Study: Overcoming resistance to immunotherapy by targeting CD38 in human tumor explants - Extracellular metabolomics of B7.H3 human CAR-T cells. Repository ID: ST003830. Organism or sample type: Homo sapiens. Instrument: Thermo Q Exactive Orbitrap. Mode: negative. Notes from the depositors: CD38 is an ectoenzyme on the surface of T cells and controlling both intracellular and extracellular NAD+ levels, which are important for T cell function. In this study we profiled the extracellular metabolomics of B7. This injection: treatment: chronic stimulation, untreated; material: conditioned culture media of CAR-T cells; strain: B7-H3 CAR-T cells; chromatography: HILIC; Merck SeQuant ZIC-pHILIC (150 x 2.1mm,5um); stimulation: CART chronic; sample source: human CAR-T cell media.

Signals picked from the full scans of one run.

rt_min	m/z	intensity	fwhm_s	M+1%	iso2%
3.66	126.019	2.9e5	16	-	-
3.66	313.056	2.3e5	23	-	-
3.68	243.050	2.9e5	22	-	-
3.68	212.002	2.4e5	13	-	-
3.72	420.991	2.1e5	28	-	-
3.74	194.045	1.0e6	13	12	-
3.74	350.017	4.5e5	15	15	-
3.74	149.047	3.8e5	17	-	-
3.74	126.056	3.5e5	23	-	-
3.74	221.030	3.5e5	28	-	-
3.74	122.061	2.9e5	14	-	-
3.74	190.048	2.5e5	13	-	-
3.74	368.028	2.5e5	16	-	-
3.76	178.047	1.6e6	29	19	-
3.76	232.924	1.1e6	5	-	-
3.76	177.022	1.1e6	20	8	5
3.76	106.041	1.0e6	5	-	-
3.76	107.036	1.0e6	5	-	-
3.76	132.056	6.9e5	5	-	-
3.76	345.126	4.9e5	10	18	-
3.76	145.051	4.9e5	5	-	-
3.76	163.062	4.1e5	7	-	-
3.76	121.052	3.8e5	7	-	-
3.76	171.067	3.6e5	5	-	-
3.76	157.051	3.0e5	5	-	-
3.76	130.041	2.7e5	8	-	-
3.76	148.051	2.5e5	7	-	-
3.76	133.052	2.2e5	6	-	-
3.76	122.036	2.1e5	38	-	-
3.76	175.062	2.1e5	10	-	-
3.76	233.924	2.0e5	13	-	-
3.78	145.014	1.4e6	32	6	-
3.78	138.056	7.6e5	23	9	-
3.78	248.997	5.3e5	19	11	18
3.78	203.002	5.0e5	15	-	-
3.78	358.104	3.2e5	35	-	-
3.78	306.078	2.2e5	8	-	-
3.80	76.970	1.6e6	50	-	-
3.80	166.051	1.5e6	14	10	7
3.80	204.033	1.3e6	20	9	-
3.80	73.029	7.7e5	10	-	-
3.80	115.003	5.3e5	27	-	-
3.80	359.042	2.4e5	12	-	-
3.84	247.045	3.4e5	28	-	-
3.84	103.003	2.1e5	14	-	-
3.86	99.009	2.0e6	13	4	-
3.86	125.035	4.3e5	16	-	-
3.89	154.014	2.8e5	24	-	-
3.89	174.077	2.2e5	28	-	-
3.93	185.009	5.6e5	19	-	-
3.93	194.049	5.3e5	21	-	-
3.93	218.067	4.3e5	16	-	-
3.93	198.991	2.2e5	13	-	-
3.95	252.087	3.0e5	29	-	-
3.95	164.035	2.3e5	27	-	-
3.97	333.091	1.4e6	37	-	-
3.97	232.924	1.0e6	7	-	-
3.97	290.105	9.3e5	37	-	-
3.97	180.030	3.7e5	27	-	-
3.97	370.868	3.6e5	13	-	-
3.97	182.046	3.2e5	28	-	-
3.97	292.891	3.1e5	13	-	-
3.97	310.901	3.0e5	13	-	-
3.97	291.097	2.8e5	39	17	-
3.97	136.040	2.6e5	30	-	-
3.97	297.084	2.5e5	36	-	-
3.97	194.939	2.5e5	8	-	-
3.97	173.957	2.1e5	26	-	-
3.99	195.113	2.2e5	17	-	-
4.01	355.074	4.0e5	33	-	-
4.03	157.077	6.6e5	38	-	-
4.03	132.056	5.8e5	5	-	-
4.03	145.052	4.4e5	9	-	-
4.03	131.036	3.4e5	8	-	-
4.03	121.052	3.3e5	7	-	-
4.03	163.062	3.2e5	8	-	-
4.03	171.067	2.8e5	9	-	-
4.03	334.095	2.6e5	38	-	-
4.03	157.051	2.5e5	9	-	-
4.03	118.041	2.1e5	8	-	-
4.05	349.003	2.1e5	17	-	-
4.07	135.945	1.9e6	228	-	-
4.07	127.003	1.1e6	20	-	-
4.07	186.040	4.6e5	21	-	-
4.07	255.062	3.3e5	38	-	-
4.07	188.092	3.1e5	36	-	-
4.07	225.088	2.9e5	38	-	-
4.09	245.030	2.0e6	17	10	-
4.09	249.062	2.0e6	15	10	-
4.09	95.980	1.2e6	61	-	-
4.09	115.040	1.0e6	28	6	-
4.09	153.067	7.4e5	28	-	-
4.11	123.056	9.9e5	31	8	-
4.13	135.031	2.9e5	14	-	-
4.13	564.112	2.6e5	14	-	-
4.15	222.077	4.6e5	26	-	-
4.15	158.045	3.8e5	23	-	-
4.17	685.203	5.5e5	29	-	-
4.17	468.103	2.5e5	26	-	-
4.17	135.056	2.3e5	67	-	-
4.19	111.008	2.1e6	5	-	-
4.19	181.995	4.3e5	14	-	-
4.20	161.045	5.9e5	30	-	-
4.20	451.089	2.6e5	30	-	-
4.22	469.100	8.9e5	36	21	-
4.22	438.133	4.4e5	60	-	-
4.22	607.171	3.1e5	21	-	-
4.22	256.093	2.2e5	20	-	-
4.22	439.089	2.1e5	32	-	-
4.22	686.206	2.1e5	30	30	-
4.24	111.008	2.3e6	13	-	-
4.24	75.008	1.2e6	7	-	-
4.24	395.968	8.8e5	27	-	-
4.28	747.075	2.2e5	16	38	-
4.30	242.012	1.5e6	14	12	-
4.30	389.091	1.0e6	25	20	-
4.30	463.117	5.9e5	34	25	-
4.30	396.959	5.0e5	27	20	-
4.30	479.196	4.7e5	50	-	-
4.30	241.035	4.7e5	20	15	-
4.30	154.998	3.9e5	20	-	-
4.30	131.071	3.2e5	31	-	-
4.30	153.990	2.8e5	17	-	-
4.30	218.563	2.6e5	30	-	-
4.30	184.061	2.3e5	72	-	-
4.30	223.024	2.2e5	16	-	-
4.32	75.009	1.5e6	14	-	-
4.32	285.024	9.4e5	17	12	-
4.32	103.003	6.6e5	21	-	-
4.32	257.030	6.1e5	20	-	-
4.32	257.981	4.1e5	29	-	-
4.34	360.156	2.3e5	53	-	-
4.36	306.985	5.8e5	25	-	-
4.38	153.996	3.3e5	25	-	-
4.38	224.056	2.8e5	17	-	-
4.40	137.072	1.7e6	14	11	-
4.40	170.045	8.3e5	32	-	-
4.40	134.061	7.7e5	23	-	-
4.40	160.061	2.5e5	36	-	-
4.42	132.012	5.3e5	24	-	-
4.42	307.088	4.0e5	52	-	-
4.42	706.214	3.7e5	18	17	-
4.42	96.009	2.7e5	22	-	-
4.44	408.105	5.0e5	16	26	-
4.44	345.065	2.6e5	10	-	-
4.44	155.035	2.0e5	39	-	-
4.46	73.029	2.0e6	6	-	-
4.46	288.108	1.9e6	21	12	-
4.46	277.017	7.5e5	10	17	-
4.46	725.194	4.0e5	41	-	-
4.46	389.058	3.9e5	51	27	-
4.46	240.085	3.9e5	24	-	-
4.46	228.117	3.0e5	31	-	-
4.46	395.065	3.0e5	47	-	-
4.46	188.986	2.2e5	14	-	-
4.46	277.144	2.1e5	48	-	-
4.47	455.075	3.7e5	35	-	-
4.47	747.176	2.2e5	30	-	-
4.49	219.106	1.9e6	40	11	-
4.49	329.094	7.3e5	56	-	-
4.49	188.062	5.3e5	36	-	-
4.49	157.087	3.9e5	36	-	-
4.49	263.097	2.9e5	45	-	-
4.49	86.025	2.6e5	27	-	-
4.51	76.970	1.7e6	98	-	-
4.51	189.004	1.3e6	32	8	-
4.51	541.112	1.3e6	31	23	-
4.51	95.980	1.2e6	95	-	-
4.51	573.139	7.5e5	35	-	-
4.51	144.103	5.2e5	17	-	-
4.51	219.051	2.9e5	30	-	-
4.51	164.035	2.8e5	13	-	-
4.51	215.056	2.5e5	32	-	-
4.51	465.180	2.3e5	50	-	-
4.51	143.976	2.2e5	20	-	-
4.51	678.236	2.0e5	23	-	-
4.53	197.076	5.2e5	33	-	-
4.53	228.114	4.4e5	51	-	-
4.53	296.100	3.7e5	35	-	-
4.53	231.141	2.6e5	47	-	-
4.55	211.024	5.9e5	13	-	-
4.55	218.054	2.6e5	35	-	-
4.57	164.058	2.9e5	21	-	-
4.59	315.035	4.5e5	25	-	-
4.59	351.076	2.6e5	46	-	-
4.61	232.924	1.0e6	7	-	-
4.61	236.092	9.3e5	32	-	-
4.61	145.014	7.6e5	22	-	-
4.61	113.048	3.9e5	15	-	-
4.61	177.040	2.8e5	30	-	-
4.61	166.050	2.7e5	22	-	-
4.63	115.070	8.7e5	15	-	-
4.65	130.087	1.1e6	10	-	-
4.65	175.061	2.3e5	31	-	-
4.65	259.119	2.0e5	43	-	-
4.69	210.040	6.3e5	16	-	-
4.69	147.030	6.2e5	21	-	-
4.69	477.051	2.5e5	17	-	-
4.69	113.035	2.5e5	79	-	-
4.70	287.040	1.3e6	30	-	-
4.70	117.019	1.2e6	33	-	-
4.70	85.029	9.7e5	21	-	-
4.70	333.091	7.1e5	8	-	-
4.70	99.008	5.9e5	22	-	-
4.70	192.048	5.8e5	5	-	-
4.70	244.083	3.7e5	31	-	-
4.70	110.036	2.5e5	21	-	-
4.70	227.019	2.4e5	25	-	-
4.72	399.023	2.3e5	13	-	-
4.74	175.024	2.0e6	28	-	-
4.74	509.077	2.8e5	17	-	-
4.74	244.099	2.1e5	38	-	-
4.76	221.066	9.0e5	33	12	-
4.76	463.084	7.5e5	17	19	-
4.76	570.212	7.1e5	39	-	-
4.76	640.154	6.4e5	23	-	-
4.76	628.183	5.2e5	16	35	-
4.76	499.138	4.8e5	20	-	-
4.76	103.999	3.8e5	133	-	-
4.76	155.002	2.5e5	21	-	-
4.78	312.108	5.0e5	14	-	-
4.78	243.051	4.4e5	30	-	-
4.78	161.009	4.0e5	30	-	-
4.78	146.082	3.0e5	35	-	-
4.78	258.076	2.8e5	17	-	-
4.80	164.064	1.1e6	8	-	-
4.80	221.030	8.3e5	29	-	-
4.80	169.061	4.5e5	40	-	-
4.80	169.014	2.9e5	15	-	-
4.80	726.198	2.1e5	11	-	-
4.80	310.120	2.1e5	54	-	-
4.80	288.044	2.0e5	24	-	-
4.80	437.214	2.0e5	23	-	-
4.82	307.097	7.8e5	53	-	-
4.82	322.077	6.2e5	40	-	-
4.82	164.061	3.9e5	13	-	-
4.82	571.215	2.6e5	35	-	-
4.82	164.083	2.4e5	22	-	-
4.84	144.066	2.4e6	10	-	-
4.84	659.222	3.0e5	28	35	-
4.84	281.098	2.7e5	23	-	-
4.84	353.049	2.6e5	11	-	-
4.86	101.024	1.9e6	18	5	-
4.86	639.151	1.7e6	26	-	-
4.86	310.111	1.1e6	58	13	-
4.86	173.045	7.2e5	28	-	-
4.86	265.043	7.0e5	16	-	-
4.86	142.050	4.4e5	7	-	-
4.86	83.014	4.4e5	18	-	-
4.86	125.024	3.8e5	57	-	-
4.86	393.112	3.1e5	25	-	-
4.86	219.175	3.0e5	62	-	-
4.86	154.062	2.6e5	13	-	-
4.86	462.172	2.0e5	9	-	-
4.88	595.171	2.4e6	15	-	-
4.88	546.154	8.1e5	17	29	-
4.88	165.068	7.5e5	15	-	-
4.88	306.058	5.5e5	11	-	-
4.88	294.178	5.4e5	178	-	-
4.88	258.007	4.6e5	14	-	-
4.88	323.106	4.4e5	33	27	-
4.88	454.065	3.7e5	20	-	-
4.88	434.087	3.7e5	15	-	-
4.88	451.026	3.6e5	26	-	-
4.88	232.924	3.6e5	13	-	-
4.88	116.959	3.0e5	222	-	-
4.88	76.779	2.8e5	56	-	-
4.88	574.142	2.7e5	7	-	-
4.88	153.019	2.7e5	37	-	-
4.88	158.061	2.7e5	59	-	-
4.88	465.099	2.4e5	13	-	-
4.88	78.137	2.3e5	25	-	-
4.88	215.019	2.3e5	23	-	-
4.88	560.144	2.0e5	16	-	-
4.88	78.136	2.0e5	20	-	-
4.90	141.019	4.7e5	36	-	-
4.90	156.075	4.4e5	16	-	-
4.90	170.996	4.0e5	56	-	-
4.90	80.012	3.8e5	69	-	-
4.90	351.132	3.3e5	10	-	-
4.90	188.056	2.9e5	16	-	-
4.90	118.066	2.3e5	11	-	-
4.92	173.095	1.3e6	16	-	-
4.92	112.040	9.7e5	36	-	-
4.92	408.140	9.1e5	13	27	-
4.92	265.074	7.0e5	47	16	-
4.92	204.064	6.5e5	16	-	-
4.92	150.056	4.4e5	28	-	-
4.92	253.074	3.7e5	35	-	-
4.92	414.097	3.4e5	17	-	-
4.92	164.127	3.1e5	13	-	-
4.92	353.097	2.9e5	44	-	-
4.92	164.048	2.7e5	13	-	-
4.92	356.029	2.0e5	22	-	-
4.93	258.061	1.7e6	26	-	-
4.93	410.087	6.8e5	16	-	-
4.93	596.174	6.2e5	14	19	-
4.93	144.030	5.3e5	71	-	-
4.93	525.066	3.9e5	39	-	-
4.93	233.092	3.9e5	45	-	-
4.93	199.024	3.6e5	99	-	-
4.93	279.038	3.4e5	14	-	-
4.93	201.040	2.7e5	62	-	-
4.95	518.126	1.9e6	24	28	8
4.95	96.977	9.4e5	283	-	-
4.95	190.087	5.2e5	21	-	-
4.95	173.009	5.1e5	24	-	-
4.95	312.094	3.1e5	33	-	-
4.95	135.971	2.1e5	103	-	-
4.97	245.077	1.6e6	16	-	-
4.97	542.127	5.9e5	25	-	-
4.97	171.030	4.6e5	35	-	-
4.97	266.118	4.5e5	14	-	-
4.97	192.066	4.0e5	43	-	-
4.97	113.024	3.8e5	55	-	-
4.99	214.108	2.2e5	49	-	-
5.01	197.009	4.1e5	26	-	-
5.03	107.036	1.1e6	5	-	-
5.03	353.049	4.0e5	5	-	-
5.03	208.061	3.1e5	33	-	-
5.03	131.036	2.4e5	7	-	-
5.03	122.036	2.3e5	28	-	-
5.09	71.014	1.5e6	5	-	-
5.09	188.986	9.8e5	20	-	-
5.09	196.028	7.8e5	33	-	-
5.09	644.250	5.8e5	29	34	-
5.09	435.063	4.2e5	14	-	-
5.09	277.056	3.6e5	38	-	-
5.11	144.066	2.4e6	21	-	-
5.13	147.066	2.2e5	23	-	-
5.15	176.071	6.3e5	59	-	-
5.15	82.954	3.3e5	16	-	-
5.15	135.045	2.8e5	36	-	-
5.15	232.118	2.7e5	40	-	-
5.15	74.025	2.4e5	40	-	-
5.16	98.024	8.4e5	204	-	-
5.16	224.091	7.1e5	46	-	-
5.16	244.118	2.8e5	38	-	-
5.16	145.070	2.4e5	22	-	-
5.18	103.040	1.7e6	13	8	-
5.18	317.050	2.6e5	29	-	-
5.18	392.172	2.4e5	15	-	-
5.20	72.017	5.4e5	13	-	-
5.20	175.047	5.1e5	8	-	-
5.20	192.076	2.1e5	18	-	-
5.20	272.991	2.0e5	22	-	-
5.22	195.013	6.4e5	21	-	-
5.22	367.081	4.7e5	10	-	-
5.22	203.111	3.1e5	37	-	-
5.22	172.987	3.0e5	16	-	-
5.22	172.098	2.7e5	53	-	-
5.22	133.050	2.4e5	41	-	-
5.24	241.035	5.0e5	40	-	-
5.24	294.144	2.0e5	33	-	-
5.26	190.076	8.3e5	13	-	-
5.26	133.996	3.4e5	13	-	-
5.26	150.023	3.3e5	16	-	-
5.26	162.056	3.3e5	110	-	-
5.26	450.160	2.4e5	13	-	-
5.26	391.081	2.4e5	13	-	-
5.28	552.164	9.6e5	13	26	-
5.28	210.973	5.8e5	5	-	-
5.28	72.993	5.6e5	15	-	-
5.28	197.005	4.0e5	15	-	-
5.30	226.083	3.6e5	17	-	-
5.30	189.021	2.6e5	17	-	-
5.30	194.017	2.1e5	17	-	-
5.30	330.063	2.1e5	41	-	-
5.32	157.013	2.2e6	17	-	-
5.32	116.040	2.2e6	22	-	-
5.32	103.040	1.9e6	9	-	-
5.32	293.051	1.1e6	15	-	-
5.32	194.905	8.2e5	55	-	-
5.32	136.028	3.5e5	16	-	-
5.32	281.150	2.5e5	32	-	-
5.32	390.130	2.4e5	26	-	-
5.32	285.024	2.3e5	24	-	-
5.34	142.051	1.3e6	44	-	-
5.34	136.034	1.2e6	20	-	-
5.34	247.045	7.1e5	37	-	-
5.34	217.035	3.6e5	48	-	-
5.34	140.035	2.7e5	25	-	-
5.34	195.905	2.2e5	22	-	-
5.34	114.019	2.2e5	15	-	-
5.36	129.019	2.0e6	7	9	-
5.36	333.091	2.0e6	7	-	-
5.36	192.048	9.9e5	5	-	-
5.36	263.051	5.1e5	11	-	-
5.36	238.127	4.0e5	28	-	-
5.36	299.040	2.6e5	22	-	-
5.36	296.099	2.5e5	18	-	-
5.36	132.056	2.3e5	11	-	-
5.38	216.087	1.3e6	46	-	-
5.38	110.024	7.8e5	31	-	-
5.38	257.030	7.6e5	38	-	-
5.38	230.066	3.9e5	41	-	-
5.39	360.065	6.9e5	26	18	-
5.39	288.107	5.8e5	10	-	-
5.39	156.066	2.0e5	34	-	-
5.41	130.082	2.5e6	6	-	-
